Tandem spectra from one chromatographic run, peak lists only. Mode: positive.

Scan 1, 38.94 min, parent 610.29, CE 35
0-10%: 174.22,224.15,236.24,366.35,395.34,434.21,437.33,450.39,578.31,591.30,592.34,593.34 | 10-30%: 195.11,365.30,368.24,396.56,398.30,436.24,449.31,577.38 | 70-100%: 397.29,448.29

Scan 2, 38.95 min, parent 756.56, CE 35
10-30%: 305.25,336.33,355.46,500.47,540.21,573.73,625.51,628.38,629.55,645.68,687.52,724.32,736.31,738.34 | 30-70%: 231.25,318.46,598.26,615.71,680.97,720.34 | 70-100%: 507.43,558.55

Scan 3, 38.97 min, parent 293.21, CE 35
0-10%: 151.22,219.14,239.26,257.25,258.25 | 10-30%: 276.24 | 70-100%: 275.28

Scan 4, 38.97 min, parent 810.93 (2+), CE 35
0-10%: 308.23,667.14,727.64,789.08,793.24,793.98,994.47,1066.63,1166.66,1221.70,1222.66 | 10-30%: 666.12,681.13,722.43,723.14,737.54,788.13,1065.61,1164.60,1165.69 | 30-70%: 680.16 | 70-100%: 736.63

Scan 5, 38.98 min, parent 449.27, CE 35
0-10%: 169.07,187.14,245.40,263.32,277.44,338.41 | 30-70%: 431.11 | 70-100%: 337.30

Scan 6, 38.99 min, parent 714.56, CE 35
0-10%: 516.66,552.12,571.60,573.43,574.44,600.58,601.46,697.33 | 10-30%: 534.51 | 70-100%: 696.42

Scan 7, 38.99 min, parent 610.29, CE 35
0-10%: 174.20,224.27,236.31,365.30,366.35,369.33,395.30,399.36,434.35,437.26,450.32,578.31,579.35,592.33 | 10-30%: 195.14,368.22,398.31,436.37,449.23,577.32 | 70-100%: 397.24,448.25

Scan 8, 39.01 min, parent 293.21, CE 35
0-10%: 219.20,239.32,257.27,258.36 | 10-30%: 276.30 | 70-100%: 275.25

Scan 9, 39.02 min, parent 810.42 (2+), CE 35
0-10%: 308.30,667.00,681.47,723.47,994.51,1066.53,1166.64,1222.61 | 10-30%: 666.15,722.63,727.81,787.89,788.57,793.05,1065.60,1164.64,1165.58,1221.64 | 30-70%: 679.78,680.52 | 70-100%: 736.40,737.13

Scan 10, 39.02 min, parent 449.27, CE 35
0-10%: 169.12,187.07,245.30,263.31,338.42 | 30-70%: 431.12 | 70-100%: 337.32

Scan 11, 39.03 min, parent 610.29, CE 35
0-10%: 174.13,224.30,236.26,366.39,369.36,395.38,396.32,399.29,404.40,450.35,578.44,591.23,592.28 | 10-30%: 195.14,365.28,368.39,398.30,436.17,449.37,577.42 | 70-100%: 397.30,448.28

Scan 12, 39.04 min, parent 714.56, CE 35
0-10%: 516.45,533.80,551.98,573.61,574.55,599.91,600.61,601.60,602.51,638.59,697.35 | 10-30%: 534.44 | 70-100%: 696.41

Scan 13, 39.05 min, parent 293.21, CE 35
0-10%: 151.17,239.29,257.24 | 10-30%: 276.23 | 70-100%: 275.22

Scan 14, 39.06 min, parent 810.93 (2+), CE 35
0-10%: 308.35,667.25,722.42,723.19,727.66,789.08,793.19,794.16,994.54,1065.55,1066.49,1166.60,1221.60,1222.67 | 10-30%: 666.08,737.62,788.18,1164.57,1165.59 | 30-70%: 679.87,680.58 | 70-100%: 736.67

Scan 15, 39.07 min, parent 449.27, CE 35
0-10%: 169.14,187.18,245.27,263.32,338.40 | 30-70%: 431.11 | 70-100%: 337.35

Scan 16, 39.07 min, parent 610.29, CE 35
0-10%: 174.26,196.27,224.19,236.22,366.28,395.34,399.39,434.17,437.31,450.29,578.32,579.35,592.33 | 10-30%: 195.18,365.27,368.30,398.32,436.19,449.30,577.36 | 70-100%: 397.25,448.27

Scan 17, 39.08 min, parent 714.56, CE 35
0-10%: 516.52,552.35,572.67,573.54,574.58,600.56,601.56,602.78,697.39 | 10-30%: 534.49 | 70-100%: 696.38

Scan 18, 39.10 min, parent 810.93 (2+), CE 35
0-10%: 308.28,665.90,666.66,727.78,789.14,792.84,793.62,994.56,995.64,1066.63,1165.61,1166.65,1221.64,1222.68 | 10-30%: 722.68,737.59,788.14,1065.57,1164.61 | 30-70%: 679.86,680.57 | 70-100%: 736.64

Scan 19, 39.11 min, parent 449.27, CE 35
0-10%: 187.09,245.37,263.32,338.33 | 10-30%: 169.15,431.05 | 70-100%: 337.33

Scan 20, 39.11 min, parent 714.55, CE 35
0-10%: 516.53,573.40,574.51,599.52,600.48,601.46,602.58,697.47 | 10-30%: 534.40 | 70-100%: 696.44

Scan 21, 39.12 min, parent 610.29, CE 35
0-10%: 236.14,366.30,368.32,369.40,395.35,396.51,434.25,437.36,450.24,560.14,578.35,579.44,591.22,593.23 | 10-30%: 195.21,365.16,398.30,436.24,449.35,577.31 | 70-100%: 397.32,448.26

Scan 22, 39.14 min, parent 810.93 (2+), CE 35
0-10%: 667.07,681.11,723.64,727.62,728.70,789.23,792.83,793.68,994.51,1065.58,1066.67,1166.64,1221.73,1222.60 | 10-30%: 666.21,722.68,737.71,788.24,1164.62,1165.62 | 30-70%: 680.15 | 70-100%: 736.66

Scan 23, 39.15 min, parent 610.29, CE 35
0-10%: 174.23,224.26,236.15,366.28,368.17,369.27,395.22,399.39,435.78,436.40,437.30,450.31,578.37,579.39,592.52 | 10-30%: 195.11,365.26,398.24,449.30,577.45 | 70-100%: 397.21,448.30

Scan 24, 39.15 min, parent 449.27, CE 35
0-10%: 169.14,187.16,245.35,263.33,338.41,432.24 | 10-30%: 431.11 | 70-100%: 337.31

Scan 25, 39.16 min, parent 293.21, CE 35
0-10%: 151.14,239.21,257.26,258.31 | 10-30%: 276.28 | 70-100%: 275.27

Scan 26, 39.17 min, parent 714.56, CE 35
0-10%: 262.46,516.52,535.28,552.04,553.96,574.55,599.47,600.54,601.62,602.64,697.23 | 10-30%: 534.47,573.43 | 70-100%: 696.39

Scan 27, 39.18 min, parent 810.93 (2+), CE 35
0-10%: 308.30,723.44,727.83,728.52,789.11,792.91,793.69,994.51,1065.61,1066.65,1166.73,1221.68,1222.64 | 10-30%: 666.07,681.05,722.63,737.57,788.22,1164.65,1165.63 | 30-70%: 680.09 | 70-100%: 736.67

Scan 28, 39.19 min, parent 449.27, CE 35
0-10%: 169.05,187.16,245.32,263.22,338.37 | 10-30%: 431.19 | 70-100%: 337.34

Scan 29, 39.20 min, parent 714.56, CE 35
0-10%: 516.55,533.83,535.38,552.04,571.39,573.47,574.44,600.36,601.55,602.65,697.43 | 10-30%: 534.47 | 70-100%: 696.36

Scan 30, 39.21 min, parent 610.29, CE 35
0-10%: 174.18,224.23,236.14,336.34,366.28,369.44,395.34,399.40,434.06,450.33,579.39,592.59 | 10-30%: 195.19,365.33,368.27,398.34,436.26,449.32,577.34,578.28 | 70-100%: 397.26,448.29

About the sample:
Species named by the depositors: Solanum melongena
Mass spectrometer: LTQ-FT (Thermo Fisher Scientific)
This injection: organism: Solanum melongena; cultivar: Senryounigou; tissue: peel of fruit
Data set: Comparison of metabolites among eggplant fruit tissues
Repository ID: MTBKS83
